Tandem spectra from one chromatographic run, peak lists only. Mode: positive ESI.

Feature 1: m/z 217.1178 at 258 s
**> 15 %** 217.117
**≤ 15 %** 193.054 / 105.035 / 202.957 / 200.942 / 170.039 / 165.074 / 184.052 / 106.034 / 174.990 / 215.147 / 211.073 / 204.055 / 179.041

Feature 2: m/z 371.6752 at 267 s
**> 15 %** 371.675 / 349.664
**≤ 15 %** 362.674 / 340.659 / 327.157 / 327.652 / 177.056 / 173.043 / 322.974 / 358.182 / 329.661 / 209.101 / 350.162 / 225.063 / 340.177 / 286.114 / 86.090 / 192.070 / 369.704 / 183.083 / 249.073 / 270.123 / 186.051 / 211.072 / 137.062 / 363.168 / 97.063 / 249.106

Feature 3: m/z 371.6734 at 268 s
**> 15 %** 371.674
**≤ 15 %** 328.144 / 327.162 / 294.927 / 322.866 / 307.338 / 341.154 / 302.906 / 329.873 / 350.663 / 197.074 / 344.146 / 362.672 / 147.064 / 181.173 / 216.974 / 285.137 / 329.366 / 349.666 / 359.081 / 367.938 / 314.163 / 340.164 / 224.082 / 294.021 / 335.656 / 271.129 / 276.118

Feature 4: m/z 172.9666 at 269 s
**> 15 %** 150.012 / 151.000
**≤ 15 %** 115.075 / 132.003 / 151.965 / 171.041 / 125.985 / 154.984

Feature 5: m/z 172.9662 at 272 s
**> 15 %** 150.015 / 152.026 / 170.036
**≤ 15 %** 130.995 / 132.001 / 160.096 / 112.046 / 84.948 / 156.961 / 162.006 / 159.970 / 161.028

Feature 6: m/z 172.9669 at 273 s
**> 15 %** 150.015 / 132.001
**≤ 15 %** 145.038 / 130.026 / 153.956 / 166.003 / 130.962 / 151.929

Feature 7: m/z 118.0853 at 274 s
**> 15 %** 118.084
**≤ 15 %** 99.046 / 76.917

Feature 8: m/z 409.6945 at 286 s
**> 15 %** 409.697
**≤ 15 %** 388.892 / 370.870 / 389.453 / 281.032 / 378.849 / 309.111 / 338.881 / 373.694 / 390.337 / 292.150 / 401.387 / 371.886 / 385.398 / 387.735 / 289.929 / 339.397 / 357.141 / 406.906 / 360.176 / 401.197 / 169.026 / 312.883 / 319.135 / 347.183 / 350.902 / 368.188 / 175.040

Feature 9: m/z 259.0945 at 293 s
**> 15 %** 259.093 / 229.047 / 234.946
**≤ 15 %** 189.055 / 217.050 / 227.071 / 198.918 / 205.055 / 252.944 / 244.070 / 200.047 / 187.061 / 214.054 / 215.074 / 256.960 / 139.045 / 217.083 / 216.927 / 235.945 / 239.075 / 117.068 / 189.096 / 234.859 / 237.949 / 250.032 / 198.060 / 230.924 / 226.007

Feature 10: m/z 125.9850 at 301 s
**> 15 %** 84.959
**≤ 15 %** 102.969

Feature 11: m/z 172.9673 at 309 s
**> 15 %** 150.014 / 132.005 / 167.989 / 168.025
**≤ 15 %** 114.079 / 158.055 / 159.023 / 104.008 / 137.051 / 130.039 / 149.944 / 125.001 / 153.992 / 156.961

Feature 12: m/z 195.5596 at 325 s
**> 15 %** 170.040 / 179.044 / 161.035 / 193.055 / 184.050 / 174.965 / 182.046 / 134.013
**≤ 15 %** 149.129 / 99.047 / 169.999 / 185.057 / 172.038 / 183.062 / 125.095 / 173.012 / 152.027 / 180.044 / 169.049 / 137.131 / 155.083 / 192.978 / 139.075 / 156.966 / 156.931 / 145.062 / 172.172

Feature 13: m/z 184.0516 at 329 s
**> 15 %** 161.037 / 170.038 / 179.045 / 159.968 / 152.030 / 133.982 / 182.052 / 174.972 / 177.981
**≤ 15 %** 173.980 / 181.928 / 160.017 / 141.918 / 184.051 / 164.035 / 175.048 / 154.959 / 98.988 / 142.040 / 161.197 / 162.035 / 173.044 / 156.070 / 115.051 / 125.984 / 118.942 / 141.956 / 177.007

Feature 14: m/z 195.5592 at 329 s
**> 15 %** 161.036 / 170.040 / 193.056 / 179.045 / 182.048
**≤ 15 %** 184.048 / 174.972 / 152.030 / 163.028 / 173.044 / 128.058 / 141.028 / 161.203 / 168.057 / 192.984 / 133.043 / 115.954 / 142.891 / 179.961 / 157.117 / 183.080 / 164.032 / 181.143 / 115.052 / 172.931 / 128.078 / 155.088 / 185.060

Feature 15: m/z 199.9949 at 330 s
**> 15 %** 199.996 / 176.980 / 174.971 / 176.046 / 143.900 / 84.963 / 194.981
**≤ 15 %** 178.971 / 195.003 / 157.998 / 192.982 / 175.931 / 125.001 / 128.949 / 111.041 / 155.065 / 175.978 / 178.021 / 171.113 / 158.953 / 181.052 / 181.989 / 195.055 / 193.981 / 149.983

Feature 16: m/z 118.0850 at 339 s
**> 15 %** 118.085
**≤ 15 %** 78.983 / 96.995

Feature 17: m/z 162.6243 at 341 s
**> 15 %** 122.095 / 131.059 / 147.093 / 150.048 / 120.079 / 126.082 / 118.054 / 119.062 / 124.971 / 148.098 / 145.012 / 116.000 / 84.960 / 152.979 / 150.131 / 126.012
**≤ 15 %** 124.075

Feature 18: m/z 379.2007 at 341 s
**> 15 %** 379.199
**≤ 15 %** 350.160 / 240.124 / 225.103 / 120.043 / 230.078 / 148.074 / 330.916 / 377.119 / 335.134 / 91.099 / 253.130 / 239.115 / 308.674 / 120.082 / 329.912 / 316.955 / 351.163 / 307.862 / 338.915 / 298.889 / 315.356 / 342.892 / 175.096 / 329.966 / 111.039 / 122.060 / 361.334

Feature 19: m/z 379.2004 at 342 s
**> 15 %** 379.201
**≤ 15 %** 350.161 / 240.126 / 120.042 / 225.099 / 351.160 / 241.129 / 239.114 / 148.078 / 230.927 / 224.112 / 376.889 / 349.129 / 226.103 / 266.027 / 223.111 / 253.125 / 230.082 / 250.820 / 371.928 / 308.902 / 227.983 / 354.904 / 276.012 / 154.074 / 319.886 / 358.876 / 368.872

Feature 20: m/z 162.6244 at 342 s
**> 15 %** 155.100 / 134.137 / 133.977 / 147.081 / 95.008 / 150.147 / 141.090 / 144.990 / 144.077 / 121.098 / 132.059 / 133.086

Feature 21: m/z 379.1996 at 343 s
**> 15 %** 379.201
**≤ 15 %** 225.099 / 241.133 / 120.044 / 211.124 / 282.937 / 148.069 / 240.123 / 325.039 / 351.157 / 254.129 / 350.158 / 331.897 / 313.840 / 342.940 / 234.911 / 134.037 / 253.126 / 329.884 / 338.880 / 239.078 / 354.886 / 350.090 / 259.015 / 363.281 / 321.898 / 366.843 / 317.119

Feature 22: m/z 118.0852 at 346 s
**> 15 %** 118.084
**≤ 15 %** 96.992

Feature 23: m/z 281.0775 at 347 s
**> 15 %** 281.074
**≤ 15 %** 200.946 / 239.874 / 236.963 / 230.924 / 197.963 / 240.088 / 253.037 / 278.924 / 177.987 / 247.932 / 214.933 / 269.920 / 279.228 / 95.084 / 172.039 / 175.010 / 135.078 / 217.074 / 239.981 / 229.085

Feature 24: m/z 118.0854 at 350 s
**> 15 %** 118.085
**≤ 15 %** 97.005

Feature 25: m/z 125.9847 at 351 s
**> 15 %** 84.960 / 116.973
**≤ 15 %** 102.958 / 120.979 / 111.997

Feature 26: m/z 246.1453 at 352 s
**> 15 %** 246.145 / 229.080 / 242.159 / 204.105 / 111.040 / 140.065 / 233.982 / 186.086 / 158.955 / 230.927 / 177.050 / 131.048 / 176.967 / 214.062 / 219.076 / 146.057 / 184.967 / 183.042 / 222.904 / 205.955

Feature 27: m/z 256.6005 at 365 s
**> 15 %** 254.097 / 178.056 / 189.052 / 169.050 / 236.086 / 245.087 / 202.021 / 229.043 / 181.065 / 217.049 / 244.072 / 234.942 / 205.050 / 187.038 / 135.082 / 215.075 / 177.051 / 146.035 / 225.010 / 167.024 / 171.073 / 156.041 / 107.081 / 200.979 / 234.041 / 247.048 / 251.040 / 252.952

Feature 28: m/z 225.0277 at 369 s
**> 15 %** 141.013 / 202.013 / 211.015 / 214.024 / 225.027 / 185.021 / 184.971 / 174.987
**≤ 15 %** 126.008 / 145.001 / 201.031 / 223.021 / 152.955 / 154.003 / 211.144 / 162.018 / 214.240 / 182.022 / 193.009 / 90.029 / 159.961 / 189.045 / 212.013 / 196.001 / 222.016 / 163.976 / 175.999 / 197.962

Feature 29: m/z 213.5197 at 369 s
**> 15 %** 141.014 / 211.016 / 142.982 / 165.973 / 125.989 / 143.995 / 202.011 / 201.058 / 184.952 / 163.895 / 140.033 / 195.140 / 203.014 / 171.006 / 174.968
**≤ 15 %** 156.102 / 187.048 / 74.929 / 191.946 / 84.959 / 158.030 / 162.006 / 102.969 / 133.980 / 185.017

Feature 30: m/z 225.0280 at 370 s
**> 15 %** 141.013 / 202.013 / 211.016 / 184.966 / 203.016 / 212.017 / 215.033 / 223.032 / 214.022 / 215.235
**≤ 15 %** 201.077 / 128.006 / 126.017 / 138.035 / 217.860 / 123.015 / 140.034 / 187.067 / 218.027 / 152.951 / 200.976 / 124.011 / 213.924 / 200.992 / 207.986 / 159.968 / 170.086 / 214.219

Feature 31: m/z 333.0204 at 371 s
**> 15 %** 333.016 / 149.062 / 299.904 / 320.094
**≤ 15 %** 105.037 / 222.044 / 292.938 / 152.030 / 310.906 / 312.934 / 256.966 / 331.058 / 331.143 / 249.937 / 195.025 / 232.932 / 288.132 / 212.915 / 149.031 / 278.947 / 287.170 / 180.024 / 224.060 / 309.072 / 308.903 / 307.945 / 331.188

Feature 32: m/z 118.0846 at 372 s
**> 15 %** 118.084 / 96.997

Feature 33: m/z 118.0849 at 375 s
**> 15 %** 118.085
**≤ 15 %** 96.996

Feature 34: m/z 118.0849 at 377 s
**> 15 %** 118.086
**≤ 15 %** 109.013 / 75.027 / 106.021 / 108.018 / 115.021 / 76.925

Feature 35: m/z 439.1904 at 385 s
**> 15 %** 439.191
**≤ 15 %** 437.192 / 336.150 / 361.141 / 270.096 / 269.096 / 322.140 / 231.078 / 376.177 / 391.150 / 309.956 / 397.836 / 414.156 / 285.104 / 357.259 / 404.704 / 337.146 / 371.411 / 399.073 / 345.127 / 346.101 / 396.192 / 432.495 / 262.951 / 270.048 / 319.920 / 347.138 / 396.853

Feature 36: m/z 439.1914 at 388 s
**> 15 %** 439.189
**≤ 15 %** 437.191 / 353.162 / 337.208 / 341.874 / 333.314 / 340.890 / 361.145 / 376.210 / 389.202 / 391.381 / 300.886 / 292.874 / 357.232 / 288.919 / 305.940 / 376.120 / 147.910 / 371.184 / 227.143 / 255.083 / 418.337 / 401.933 / 351.369 / 388.841 / 412.870 / 418.842 / 303.121

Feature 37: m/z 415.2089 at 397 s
**> 15 %** 133.063 / 281.137 / 338.890 / 131.069 / 390.893 / 389.951 / 375.854 / 379.828 / 290.877 / 370.880 / 396.176 / 113.056
**≤ 15 %** 200.092 / 266.890 / 138.971 / 281.068 / 372.014 / 95.047 / 342.007 / 343.015 / 358.897 / 411.364 / 351.891 / 313.878 / 353.167 / 388.857 / 202.065 / 263.126

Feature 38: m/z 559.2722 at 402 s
**> 15 %** 559.270 / 169.085 / 455.219 / 367.186 / 111.043 / 161.148 / 187.088 / 439.337 / 373.175 / 394.100 / 285.147 / 557.278
**≤ 15 %** 345.118 / 391.351 / 427.290 / 553.430 / 207.125 / 347.143 / 308.131 / 323.196 / 489.446 / 183.066 / 227.123 / 420.093 / 452.775 / 129.052 / 207.074 / 215.057

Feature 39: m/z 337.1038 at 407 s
**> 15 %** 337.103 / 335.123
**≤ 15 %** 314.960 / 188.794 / 272.890 / 260.950 / 309.027 / 321.200 / 209.024 / 308.894 / 335.219 / 314.904 / 294.918 / 315.178 / 317.062 / 332.924 / 112.999 / 308.939 / 269.076 / 84.957 / 95.084 / 278.877 / 290.888 / 256.881 / 312.899 / 291.894 / 331.188 / 312.929

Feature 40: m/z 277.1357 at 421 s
**> 15 %** 277.137 / 235.950 / 149.013 / 275.278 / 234.949 / 121.062 / 229.987 / 252.955
**≤ 15 %** 211.983 / 143.039 / 245.045 / 224.992 / 247.086 / 77.002 / 252.925 / 257.959 / 161.009 / 93.066 / 132.025 / 206.940 / 204.018 / 91.051 / 185.927 / 243.919 / 244.073 / 183.064 / 167.025 / 190.129

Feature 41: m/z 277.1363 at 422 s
**> 15 %** 277.134 / 234.950 / 117.993 / 229.985
**≤ 15 %** 198.958 / 193.965 / 99.989 / 156.032 / 264.073 / 185.009 / 167.897 / 217.095 / 252.970 / 169.987 / 217.067 / 137.095 / 180.941 / 259.135 / 216.976 / 232.122 / 116.930 / 167.017 / 88.075 / 132.999 / 216.936 / 265.841 / 266.941 / 268.926

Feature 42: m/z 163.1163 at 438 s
**> 15 %** 163.116
**≤ 15 %** 149.101 / 148.071 / 148.985 / 110.066 / 127.071 / 141.085 / 117.052 / 107.081 / 134.940 / 120.078 / 134.096 / 117.978 / 107.055 / 121.978 / 120.043 / 138.083 / 106.063

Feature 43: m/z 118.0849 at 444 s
**> 15 %** 118.083
**≤ 15 %** 96.996

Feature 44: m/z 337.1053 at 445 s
**> 15 %** 337.103
**≤ 15 %** 260.921 / 276.907 / 290.896 / 326.115 / 247.006 / 200.945 / 237.930 / 299.908 / 313.987 / 312.866 / 257.876 / 211.148 / 307.902 / 310.910 / 312.931 / 323.092 / 230.086 / 303.907 / 133.066 / 263.866 / 161.008 / 223.047 / 310.091 / 330.922 / 331.908 / 199.155 / 289.131

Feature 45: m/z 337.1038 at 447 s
**> 15 %** 337.104 / 302.938 / 308.906
**≤ 15 %** 158.955 / 226.943 / 235.082 / 306.896 / 326.193 / 155.063 / 282.883 / 335.239 / 237.926 / 259.955 / 99.986 / 183.081 / 262.889 / 291.016 / 312.198 / 314.933 / 294.931 / 299.912 / 327.890 / 330.916 / 242.914 / 276.919 / 260.029 / 313.725 / 313.931

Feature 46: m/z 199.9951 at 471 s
**> 15 %** 199.993 / 176.013 / 176.926
**≤ 15 %** 167.100 / 102.962 / 177.016 / 181.970 / 176.980 / 194.053 / 156.975 / 196.977 / 176.949 / 175.972 / 122.951 / 156.079 / 157.961 / 194.992

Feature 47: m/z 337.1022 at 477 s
**> 15 %** 337.100 / 300.899
**≤ 15 %** 308.892 / 296.920 / 121.027 / 273.879 / 224.880 / 269.909 / 335.233 / 237.124 / 277.099 / 313.698 / 285.255 / 268.913 / 261.143 / 290.903 / 292.897 / 250.937 / 294.889 / 326.916 / 308.864 / 291.899 / 176.880 / 294.946

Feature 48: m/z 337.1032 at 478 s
**> 15 %** 337.104 / 278.894 / 276.904 / 318.892
**≤ 15 %** 308.901 / 236.119 / 263.890 / 332.993 / 248.941 / 304.083 / 322.916 / 330.927 / 230.930 / 314.207 / 197.017 / 312.910 / 290.900 / 306.898 / 326.299 / 285.290 / 315.062 / 312.025 / 326.916

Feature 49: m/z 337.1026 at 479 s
**> 15 %** 337.100
**≤ 15 %** 189.035 / 301.907 / 290.897 / 308.911 / 317.014 / 309.141 / 308.937 / 328.150 / 147.115 / 259.105 / 270.922 / 243.866 / 294.930 / 319.256 / 276.203 / 335.221 / 280.110 / 313.921 / 326.873 / 331.384

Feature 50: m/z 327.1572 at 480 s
**> 15 %** 327.154 / 285.110 / 297.116 / 271.092
**≤ 15 %** 243.096 / 254.097 / 253.087 / 227.066 / 280.930 / 271.056 / 297.088 / 229.029 / 297.967 / 296.805 / 145.068 / 302.885 / 149.054 / 239.071 / 273.161 / 308.910 / 206.869 / 227.105 / 251.063 / 257.075 / 273.111 / 98.985 / 167.079 / 196.083

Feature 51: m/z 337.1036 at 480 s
**> 15 %** 337.104
**≤ 15 %** 323.701 / 333.795 / 335.073 / 313.145 / 159.036 / 252.916 / 295.900 / 314.390 / 308.908 / 180.015 / 98.978 / 279.953 / 296.909 / 222.910 / 332.112 / 276.890 / 294.922 / 335.183 / 317.103 / 330.924 / 292.888 / 330.877 / 316.912

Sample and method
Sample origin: Citrus sinensis
MS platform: maXis 4G
Preparation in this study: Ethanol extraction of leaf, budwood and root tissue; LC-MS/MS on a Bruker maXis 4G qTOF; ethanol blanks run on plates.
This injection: extract: ethanol; strain: Parson Brown scion; setting: orchard grove; disease rating: 2; material: Budwood; genotype: rootstock Sour Orange
Project: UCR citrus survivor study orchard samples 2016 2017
